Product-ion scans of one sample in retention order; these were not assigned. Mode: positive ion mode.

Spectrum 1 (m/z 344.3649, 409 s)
87.8801 (465)
106.0865 (999)
112.8989 (524)
138.0176 (544)
138.1392 (564)
160.1456 (524)
163.0269 (307)
211.8073 (445)
222.2079 (445)
227.1627 (257)
228.1596 (336)
239.2357 (396)
240.2187 (307)
240.7433 (326)
251.1229 (366)
269.1820 (277)
276.9825 (415)
285.0658 (633)
300.1140 (484)
301.2079 (326)
326.1828 (386)
341.2693 (396)
342.2221 (396)

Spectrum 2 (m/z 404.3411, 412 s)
112.0718 (168)
119.9806 (150)
133.0922 (150)
140.0362 (999)
141.0394 (143)
142.0311 (201)
147.0813 (136)
177.1115 (147)
188.1254 (165)
201.0380 (140)
221.1270 (172)
232.2879 (176)
233.0650 (143)
239.1478 (154)
246.9716 (147)
283.2650 (133)
289.1636 (165)
301.1914 (186)
301.2847 (186)
315.2321 (154)
322.3066 (143)
333.1828 (136)
340.7924 (158)
363.1964 (308)
364.1975 (158)
371.2537 (133)
381.2009 (133)
402.3580 (143)

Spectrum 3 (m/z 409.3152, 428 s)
141.0879 (396)
159.9644 (504)
187.1467 (406)
193.1644 (475)
195.1251 (396)
217.7864 (366)
241.1574 (396)
247.7286 (425)
261.1360 (504)
279.1642 (504)
281.8127 (425)
287.8210 (564)
289.9385 (435)
348.1492 (524)
349.7589 (396)
350.2988 (495)
355.1726 (366)
357.2008 (445)
361.2480 (366)
361.7550 (386)
365.7289 (485)
369.1830 (406)
378.3363 (742)
389.2032 (406)
392.2755 (376)
406.7098 (376)
407.2078 (406)
407.2875 (999)

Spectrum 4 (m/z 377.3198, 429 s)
126.9273 (999)
131.0042 (881)
133.0874 (274)
135.1154 (940)
140.9911 (235)
195.1238 (901)
212.1031 (235)
241.0958 (725)
259.2422 (744)
262.9822 (588)
285.1468 (803)
285.1804 (588)
297.1431 (901)
315.1469 (588)
332.2458 (822)
341.1999 (725)
343.2468 (176)
357.6752 (783)
363.2786 (842)
375.1245 (450)
375.1902 (744)
375.2557 (646)

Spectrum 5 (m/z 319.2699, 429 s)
141.1708 (888)
145.0992 (472)
149.1301 (319)
151.1075 (541)
159.1175 (666)
169.1903 (541)
189.8052 (999)
195.9434 (735)
207.0327 (458)
224.8295 (680)
230.2116 (694)
232.2725 (83)
261.1298 (305)
266.3070 (111)
313.6895 (291)
317.1674 (527)
317.2061 (597)
319.2668 (597)

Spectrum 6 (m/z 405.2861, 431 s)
182.1926 (94)
223.0844 (144)
239.9386 (108)
245.1859 (113)
253.0919 (116)
264.2393 (130)
267.1638 (138)
270.7423 (47)
275.9465 (53)
285.1739 (75)
305.2284 (89)
317.1747 (100)
323.2393 (55)
323.6902 (133)
325.2662 (999)
325.3214 (111)
326.2703 (708)
336.1315 (94)
340.7408 (183)
362.7973 (147)
364.2999 (94)
365.1550 (122)
367.1199 (100)
371.2880 (133)
372.2933 (141)
386.3351 (72)
403.1223 (55)
403.2935 (105)

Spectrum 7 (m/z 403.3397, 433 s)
117.0516 (304)
121.1068 (453)
149.1327 (343)
228.8732 (289)
229.2119 (281)
242.1540 (375)
253.0921 (296)
255.2301 (663)
257.2023 (507)
265.7588 (281)
267.1552 (764)
285.1732 (663)
303.1862 (289)
304.1794 (335)
305.3815 (289)
311.2871 (343)
322.7242 (335)
325.2745 (811)
362.2894 (375)
362.7984 (476)
371.2971 (679)
371.8022 (312)
380.3000 (304)
380.7969 (320)
401.1431 (328)
401.1949 (429)
401.2667 (367)
401.3102 (999)

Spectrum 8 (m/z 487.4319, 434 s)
109.1001 (417)
151.0953 (446)
191.1676 (495)
201.1676 (475)
213.0723 (417)
216.1188 (408)
227.1691 (437)
245.1110 (359)
246.0403 (369)
283.2510 (408)
307.1888 (475)
319.1803 (630)
353.2404 (427)
386.1981 (378)
417.1878 (534)
439.0552 (456)
443.8512 (398)
453.0553 (369)
462.2425 (495)
468.3511 (388)
473.2906 (408)
473.3690 (408)
484.9697 (485)
485.1177 (999)
485.2790 (475)
485.3229 (388)
485.7896 (689)
487.4284 (369)

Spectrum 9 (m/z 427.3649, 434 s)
165.0535 (330)
184.1372 (439)
215.9462 (360)
245.0611 (540)
259.0854 (430)
281.2353 (549)
293.2147 (619)
297.2496 (370)
307.0249 (659)
311.3005 (360)
321.9452 (449)
322.8135 (409)
338.1338 (310)
357.1298 (430)
361.7176 (520)
364.1212 (350)
367.2429 (719)
368.2264 (320)
380.0436 (439)
384.2178 (310)
385.1507 (999)
393.1475 (409)
393.8028 (379)
411.3025 (340)
425.1969 (360)
425.2900 (779)
425.3495 (370)
425.4144 (310)

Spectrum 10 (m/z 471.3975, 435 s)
133.0838 (836)
173.1138 (999)
174.9831 (582)
189.8272 (709)
231.2304 (563)
257.1606 (690)
275.1941 (727)
279.2265 (672)
283.2547 (654)
296.1492 (636)
343.0184 (763)
356.2805 (799)
361.0064 (636)
371.1651 (690)
375.2095 (854)
400.2465 (563)
419.4590 (745)
429.2115 (563)
440.6997 (582)
451.3286 (709)
454.3100 (945)
460.3020 (636)
468.2951 (618)
468.4108 (545)
469.2430 (709)
469.2868 (618)
469.3422 (763)
469.4313 (709)

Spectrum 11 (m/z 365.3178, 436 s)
84.9060 (517)
118.9451 (999)
188.9535 (723)
226.2102 (551)
251.0413 (913)
261.0398 (741)
268.2690 (758)
286.7453 (827)
300.1455 (517)
301.2222 (930)
305.2386 (878)
306.8297 (792)
317.1639 (569)
323.2320 (603)
326.1581 (741)
327.1940 (672)
363.1990 (241)
363.2293 (878)

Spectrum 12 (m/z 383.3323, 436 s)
91.0518 (616)
113.1297 (492)
132.0426 (561)
171.1113 (602)
175.0673 (753)
193.0432 (520)
212.1785 (561)
215.1835 (944)
243.9844 (616)
270.2381 (260)
273.0359 (766)
273.2431 (260)
289.2547 (438)
303.1803 (492)
322.2381 (479)
325.1884 (410)
335.7082 (588)
338.3387 (534)
345.2223 (438)
364.3377 (356)
367.8599 (671)
368.1042 (383)
381.2316 (410)
381.3063 (766)
381.3365 (999)
381.3838 (424)

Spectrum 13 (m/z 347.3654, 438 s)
132.9634 (599)
133.0840 (487)
148.9818 (562)
151.0977 (999)
173.1163 (550)
175.1094 (662)
197.2325 (574)
201.0349 (250)
221.9917 (175)
255.8823 (524)
257.2065 (462)
259.2198 (350)
259.9669 (287)
279.0933 (437)
294.2002 (437)
298.2350 (562)
300.8906 (524)
302.7299 (774)
308.8862 (362)
310.2518 (337)
313.2807 (387)
318.1783 (524)
327.1939 (574)
327.2468 (999)
328.2495 (300)
345.0890 (400)
345.1610 (475)
345.2221 (637)

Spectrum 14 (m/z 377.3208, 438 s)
119.0146 (424)
125.0976 (575)
149.0183 (999)
180.9616 (590)
181.0098 (515)
192.8855 (575)
224.0279 (439)
242.1630 (636)
256.1593 (681)
298.9434 (393)
336.2881 (590)
346.0139 (590)
346.6768 (590)
355.2254 (530)
357.7429 (847)
373.9383 (363)
375.2556 (484)
375.2938 (378)
375.3034 (651)

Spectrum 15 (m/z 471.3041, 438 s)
103.8681 (417)
107.0932 (456)
121.0664 (407)
142.9404 (930)
158.1827 (446)
195.1172 (456)
203.8667 (494)
231.1156 (427)
237.1509 (523)
277.1985 (533)
297.1743 (504)
301.2570 (397)
313.0206 (417)
354.2683 (494)
356.2543 (533)
359.2016 (407)
363.3169 (417)
389.4670 (456)
391.2805 (397)
398.2030 (407)
437.3268 (446)
447.0648 (504)
454.3570 (562)
455.3417 (844)
457.8805 (543)
468.4027 (999)
469.3186 (465)
469.3810 (698)

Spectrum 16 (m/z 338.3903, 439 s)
111.0818 (753)
112.1140 (557)
123.1247 (868)
134.9999 (622)
167.1363 (770)
176.2095 (589)
180.1115 (737)
185.1194 (786)
192.1844 (426)
198.1785 (589)
202.8763 (458)
210.8907 (688)
221.8319 (475)
225.0924 (688)
247.2376 (573)
254.2522 (622)
279.2201 (655)
293.2149 (508)
299.2260 (999)
301.2847 (622)
303.3123 (524)
321.3127 (639)
322.3154 (540)
335.7669 (377)
336.2192 (704)
336.2547 (671)
336.2883 (884)
336.3287 (573)

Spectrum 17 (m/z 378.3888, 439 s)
109.1189 (874)
130.9975 (462)
153.1696 (450)
172.1282 (550)
195.1283 (500)
211.8976 (600)
223.0578 (475)
252.9813 (625)
256.2935 (500)
261.2169 (475)
264.2200 (612)
266.1904 (850)
267.2728 (450)
295.1864 (662)
303.7873 (475)
324.1453 (512)
339.1558 (612)
340.0653 (500)
350.1133 (450)
350.2511 (600)
350.7578 (574)
353.0575 (487)
356.2527 (999)
356.7729 (462)
357.2438 (724)
357.2730 (500)
362.1798 (600)
376.7766 (512)

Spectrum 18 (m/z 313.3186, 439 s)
93.0702 (354)
97.0965 (209)
102.0930 (391)
123.1136 (427)
139.1119 (254)
146.0959 (373)
149.1035 (500)
151.9259 (382)
153.1302 (445)
193.7962 (273)
197.1126 (273)
221.2306 (291)
240.2378 (363)
253.2599 (345)
257.2466 (772)
265.1298 (273)
267.1719 (309)
272.1162 (382)
277.2847 (309)
296.2899 (300)
297.2755 (345)
306.9624 (382)
308.7957 (382)
311.1562 (363)
311.2516 (999)
311.7051 (400)

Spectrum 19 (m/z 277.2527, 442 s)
140.1586 (999)
189.0442 (813)
211.9848 (559)
257.1867 (660)
261.2527 (440)
275.1036 (677)

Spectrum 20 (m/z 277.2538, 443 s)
133.1037 (246)
150.1308 (445)
204.1596 (400)
208.8180 (661)
215.1459 (676)
237.1173 (737)
255.1321 (799)
258.2375 (753)
269.2351 (814)
271.8242 (400)
272.0211 (999)
277.2555 (369)

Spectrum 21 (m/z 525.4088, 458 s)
142.9426 (400)
149.1325 (408)
165.1251 (443)
199.1657 (400)
238.7407 (347)
302.1693 (408)
323.2426 (374)
350.1910 (400)
367.3180 (374)
371.2263 (356)
413.2419 (356)
441.6735 (347)
461.3058 (408)
465.2036 (356)
482.3205 (417)
483.3536 (460)
485.3552 (356)
489.3664 (469)
489.7495 (547)
510.5822 (530)
514.8766 (999)
517.6620 (486)
522.3381 (426)
522.8284 (460)
523.0507 (426)
523.3130 (504)
523.3748 (817)
523.5059 (391)

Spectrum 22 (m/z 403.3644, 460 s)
122.9170 (98)
127.1111 (117)
162.8035 (103)
171.1375 (999)
171.8278 (41)
171.8800 (141)
172.1396 (122)
185.1078 (84)
237.1290 (110)
245.1419 (86)
253.2468 (127)
286.2264 (93)
304.8214 (76)
335.2523 (110)
336.2552 (124)
349.1043 (81)
361.8725 (108)
365.2573 (86)
367.2454 (79)

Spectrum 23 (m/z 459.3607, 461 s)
111.0438 (163)
131.0815 (101)
177.1063 (174)
187.1005 (143)
220.1010 (109)
221.1355 (115)
235.1657 (118)
260.8564 (132)
272.2372 (129)
299.2462 (129)
322.1557 (135)
325.2313 (264)
334.1492 (115)
343.2209 (123)
355.2328 (146)
367.2835 (107)
374.4194 (112)
439.3343 (104)
441.7235 (109)
453.2032 (109)
455.8124 (135)
456.7987 (157)
457.2935 (115)
457.3422 (999)
457.4078 (115)
457.7860 (123)
457.8158 (135)

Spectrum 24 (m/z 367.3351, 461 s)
96.9939 (260)
153.1398 (389)
187.1495 (610)
194.1229 (402)
200.0259 (532)
201.0207 (571)
209.2549 (506)
210.7921 (428)
217.1232 (545)
258.0931 (480)
269.0974 (428)
272.1715 (649)
325.2098 (675)
326.1579 (454)
327.1578 (402)
333.3421 (143)
338.6826 (519)
339.2982 (571)
343.1840 (532)
364.3299 (143)
365.1328 (999)
365.1931 (506)
365.3220 (532)

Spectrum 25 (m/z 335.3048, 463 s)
111.0481 (182)
139.1071 (605)
153.0168 (650)
168.9936 (484)
188.1037 (605)
196.9811 (530)
241.0896 (515)
267.1489 (545)
269.3130 (318)
271.0893 (469)
278.2762 (409)
279.1333 (620)
282.2775 (666)
292.2272 (484)
296.1971 (605)
307.1853 (620)
310.2975 (318)
319.1980 (484)
325.1982 (999)
326.2192 (530)
333.1360 (847)
333.1715 (560)
333.2333 (545)

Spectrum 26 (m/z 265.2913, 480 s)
96.0891 (849)
111.0837 (616)
118.9255 (666)
122.1108 (816)
150.1525 (799)
151.1490 (765)
165.1778 (483)
201.8992 (682)
214.1803 (350)
223.0960 (716)
247.2407 (999)
247.9574 (150)
248.2399 (716)

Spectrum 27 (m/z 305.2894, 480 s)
123.8919 (444)
189.1613 (166)
219.0835 (592)
219.2014 (703)
231.1817 (999)
303.1182 (574)
303.2355 (407)

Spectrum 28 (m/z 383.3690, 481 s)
127.0707 (230)
135.1153 (201)
143.9961 (162)
148.9988 (206)
159.0276 (176)
181.0794 (235)
188.9999 (176)
190.9969 (186)
195.8096 (196)
206.0459 (181)
225.9348 (191)
235.0985 (181)
239.1098 (206)
271.1481 (176)
273.0784 (230)
283.2679 (176)
321.2133 (216)
335.3143 (216)
338.3387 (783)
341.1793 (406)
343.1721 (186)
344.4053 (181)
349.2307 (245)
361.1989 (176)
365.3481 (186)
381.1497 (220)
381.2080 (230)
381.2973 (999)

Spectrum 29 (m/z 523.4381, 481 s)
125.0998 (111)
130.0719 (124)
132.0517 (137)
145.1039 (95)
182.0071 (108)
186.9236 (132)
211.0959 (121)
223.0871 (121)
242.8571 (140)
251.1956 (95)
265.1034 (95)
267.1156 (103)
267.2690 (127)
295.1908 (113)
314.9878 (111)
325.1739 (95)
393.1551 (92)
438.2754 (95)
455.7444 (140)
467.0294 (103)
479.1448 (98)
483.3359 (105)
511.8193 (119)
515.5359 (98)
520.3958 (116)
520.5819 (182)
520.9044 (95)
521.3417 (999)

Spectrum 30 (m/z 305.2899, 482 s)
155.1832 (999)
287.3217 (393)
303.0657 (767)
303.0969 (250)
303.1429 (928)
305.2940 (660)

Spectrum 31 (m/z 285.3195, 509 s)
96.0911 (372)
109.1001 (349)
130.0583 (465)
131.1090 (465)
135.9773 (453)
140.1017 (476)
146.1174 (360)
159.0723 (546)
165.1609 (453)
167.1438 (593)
181.1545 (395)
184.8210 (302)
187.1659 (349)
191.1868 (186)
195.1670 (395)
199.1741 (500)
215.0697 (662)
215.1952 (999)
247.2435 (430)
283.1642 (476)

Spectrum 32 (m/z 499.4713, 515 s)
109.0732 (999)
109.1044 (811)
116.9806 (924)
140.0406 (698)
140.9937 (622)
177.1194 (943)
226.9564 (717)
243.1305 (773)
250.1909 (792)
253.0668 (698)
257.2438 (792)
270.9651 (622)
279.7025 (754)
281.0754 (735)
333.1755 (754)
362.9036 (830)
413.1535 (717)
413.2789 (830)
419.3822 (660)
433.7675 (754)
434.7835 (622)
436.9232 (830)
455.3587 (641)
457.2377 (792)
461.3620 (943)
474.2575 (660)
477.3570 (660)
497.3235 (641)

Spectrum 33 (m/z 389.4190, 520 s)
94.9144 (234)
111.1151 (220)
113.1324 (220)
115.1365 (239)
117.0890 (363)
118.0892 (249)
127.1502 (445)
129.0547 (201)
135.1014 (469)
139.1481 (416)
141.1566 (191)
149.0230 (191)
155.1814 (344)
160.1456 (191)
167.0381 (244)
197.1568 (186)
197.2258 (999)
198.2229 (268)
221.1472 (196)
255.2635 (932)
256.2687 (263)
313.3108 (750)
314.3154 (497)
319.8344 (191)
323.0455 (201)
343.0695 (201)
347.2864 (411)
348.1640 (177)

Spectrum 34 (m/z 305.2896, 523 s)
112.1475 (777)
187.1849 (611)
221.1089 (851)
231.2423 (241)
240.0061 (999)
303.0034 (352)
303.1385 (666)

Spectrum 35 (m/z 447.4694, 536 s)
107.0646 (152)
113.1324 (270)
117.0899 (332)
126.1419 (192)
133.0855 (409)
134.0907 (158)
135.0008 (220)
141.1612 (202)
154.1418 (155)
155.1772 (202)
157.1210 (152)
163.1267 (155)
173.0776 (143)
175.1322 (372)
195.1270 (251)
197.0487 (158)
197.2269 (257)
198.2284 (155)
237.2635 (152)
245.0119 (149)
251.1897 (146)
255.2693 (583)
256.2704 (555)
313.3067 (999)
314.3108 (301)
371.3509 (214)
380.1804 (146)
389.4088 (155)

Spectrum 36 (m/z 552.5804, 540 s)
133.0738 (216)
135.0092 (259)
173.0740 (238)
175.0386 (313)
250.1717 (297)
258.2471 (270)
262.0539 (275)
262.2537 (238)
263.2395 (454)
264.2330 (248)
265.2011 (335)
266.2490 (243)
273.2582 (248)
279.7031 (286)
280.2618 (864)
281.2632 (410)
289.1603 (313)
308.2190 (265)
314.2654 (999)
315.2993 (248)
316.2677 (232)
332.6636 (238)
333.1847 (216)
440.9133 (270)
497.6920 (254)
516.4619 (248)
534.4880 (659)
550.6290 (265)

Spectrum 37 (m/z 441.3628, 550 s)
135.0042 (490)
150.9802 (735)
218.9185 (716)
259.0657 (509)
327.9464 (735)
331.2704 (679)
388.2574 (999)
403.2735 (603)
437.4548 (415)
438.2376 (810)
439.2256 (773)
439.3340 (679)
439.8264 (264)
441.3574 (509)

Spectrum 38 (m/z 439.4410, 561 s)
99.9899 (209)
136.9880 (68)
161.0777 (214)
167.1409 (209)
184.9403 (167)
257.2033 (136)
267.0966 (267)
271.0735 (167)
305.2871 (173)
315.1167 (199)
325.0159 (204)
327.1257 (214)
329.9940 (204)
330.0193 (99)
333.8597 (241)
353.0955 (157)
355.1519 (167)
359.3693 (146)
370.3339 (178)
383.1094 (131)
392.4693 (178)
435.0110 (84)
437.3843 (999)
437.4184 (277)
437.5221 (199)
437.7594 (120)
437.9010 (120)
439.4394 (230)

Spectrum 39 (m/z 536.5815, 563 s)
139.0980 (393)
206.1779 (299)
217.0719 (478)
217.0924 (350)
230.1053 (393)
235.8466 (367)
257.3056 (675)
261.8492 (376)
263.2843 (299)
264.2357 (418)
265.9943 (401)
268.3039 (341)
270.2682 (427)
280.2992 (999)
293.2633 (367)
298.3127 (393)
314.0730 (444)
330.9634 (333)
395.3857 (444)
414.3585 (393)
421.9078 (299)
439.2648 (333)
447.4364 (393)
456.4825 (418)
518.5660 (333)
519.5739 (299)
534.9281 (341)
536.5837 (811)

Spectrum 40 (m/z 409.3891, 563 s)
135.0231 (128)
136.0272 (93)
204.9423 (87)
221.0455 (75)
254.9772 (104)
271.0258 (77)
300.0092 (75)
319.9446 (41)
340.1248 (64)
343.1708 (83)
350.3942 (70)
359.7925 (31)
364.9374 (58)
390.3089 (83)
393.4766 (102)
400.2963 (15)
407.3071 (56)
407.3794 (72)
407.4557 (81)
409.3908 (999)

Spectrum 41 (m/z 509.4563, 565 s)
200.9975 (338)
228.1832 (367)
235.8653 (273)
245.2056 (309)
257.3019 (345)
266.0119 (309)
272.0414 (287)
286.3369 (309)
287.2031 (309)
308.7446 (280)
317.2587 (338)
343.7948 (287)
349.0737 (280)
359.1032 (295)
379.3556 (309)
419.7839 (410)
425.2680 (280)
466.7415 (323)
472.4519 (273)
472.5385 (302)
481.3883 (316)
490.5693 (295)
491.5683 (460)
492.3497 (287)
506.8521 (323)
507.4400 (999)
507.4911 (309)
507.6590 (287)

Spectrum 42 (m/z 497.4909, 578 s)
203.1826 (999)
226.9603 (914)
265.9536 (610)
271.0767 (559)
273.0560 (779)
293.9857 (508)
297.7031 (610)
359.0283 (661)
359.3074 (559)
381.4537 (593)
403.3985 (678)
422.8207 (356)
431.9914 (457)
455.3462 (711)
458.9502 (508)
495.2444 (576)
495.2907 (610)
495.3994 (169)
497.4835 (610)

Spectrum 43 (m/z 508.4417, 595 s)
142.9379 (999)
184.2045 (304)
224.9725 (264)
236.2349 (368)
282.2571 (256)
304.9846 (328)
371.1532 (272)
381.0486 (280)
381.1807 (296)
424.1383 (328)
432.2177 (336)
437.2301 (312)
440.1938 (352)
441.2885 (272)
451.7848 (360)
458.9447 (320)
461.0533 (352)
473.3598 (384)
476.5345 (248)
482.8852 (360)
492.4777 (415)
493.4820 (312)
498.8813 (280)

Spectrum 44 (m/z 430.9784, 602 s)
129.9859 (295)
158.9621 (279)
224.9493 (262)
226.9522 (999)
227.9530 (418)
260.9245 (303)
261.1302 (385)
294.9283 (188)
311.8020 (41)
312.2994 (352)
316.0066 (246)
318.0334 (213)
362.9239 (246)
363.4082 (98)
429.2493 (213)
429.3122 (712)

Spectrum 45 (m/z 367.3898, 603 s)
86.9928 (271)
105.0642 (525)
114.0143 (610)
119.0908 (711)
129.0676 (660)
134.0975 (728)
147.1202 (999)
159.1178 (796)
165.1612 (508)
173.1298 (915)
175.1493 (440)
217.1297 (575)
221.0858 (575)
221.2279 (847)
240.8713 (525)
243.2145 (525)
271.2439 (491)
275.2804 (660)
324.3212 (542)
325.3219 (220)
327.1947 (474)
329.0259 (677)
345.2002 (610)
365.0947 (711)
365.1366 (779)
365.1670 (643)

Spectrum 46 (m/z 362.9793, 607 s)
92.0841 (139)
115.9111 (360)
158.9646 (493)
226.9525 (999)
227.0104 (76)
227.9469 (266)
229.0389 (196)
240.0035 (341)
265.8497 (285)
294.9342 (291)
295.9270 (272)
298.1118 (95)
342.3041 (183)
343.0815 (190)
361.1422 (303)
361.1770 (196)

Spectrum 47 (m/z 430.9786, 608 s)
90.9775 (139)
156.0567 (139)
158.9601 (466)
189.9390 (99)
226.8025 (104)
226.9486 (999)
227.0303 (45)
227.2894 (77)
227.9578 (136)
229.2577 (32)
237.9074 (40)
265.9783 (92)
294.9337 (69)
298.0073 (117)
320.7704 (67)
361.1564 (89)
384.9854 (40)
387.7588 (52)
391.3056 (87)
391.4079 (42)
391.6954 (64)
428.2087 (126)
429.0987 (84)
429.2678 (89)
429.3206 (161)

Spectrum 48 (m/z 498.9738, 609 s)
158.9639 (117)
226.9481 (999)
285.2266 (120)
294.9371 (65)
294.9884 (68)
295.0875 (120)
295.9667 (50)
305.8951 (110)
341.7836 (89)
346.8982 (89)
362.9229 (86)
365.7395 (73)
425.1298 (68)
429.1564 (120)
430.2951 (177)
430.8980 (73)
442.8398 (143)
452.2323 (99)
468.3065 (102)
473.2549 (107)
497.2592 (86)
497.3257 (141)
497.3879 (83)

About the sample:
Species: Homo sapiens
Instrument: maXis
Preparation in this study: Moist swabs (50% ethanol), extracted in ethanol-water (1:1); reverse-phase C18 LC, ESI positive, Bruker maXis Impact MS/MS.
This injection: clinical group: healthy; material: skin swab; method: electrospray ionization (positive), C18 reverse phase, maXis Impact; extract: ethanol-water (1:1)
Project: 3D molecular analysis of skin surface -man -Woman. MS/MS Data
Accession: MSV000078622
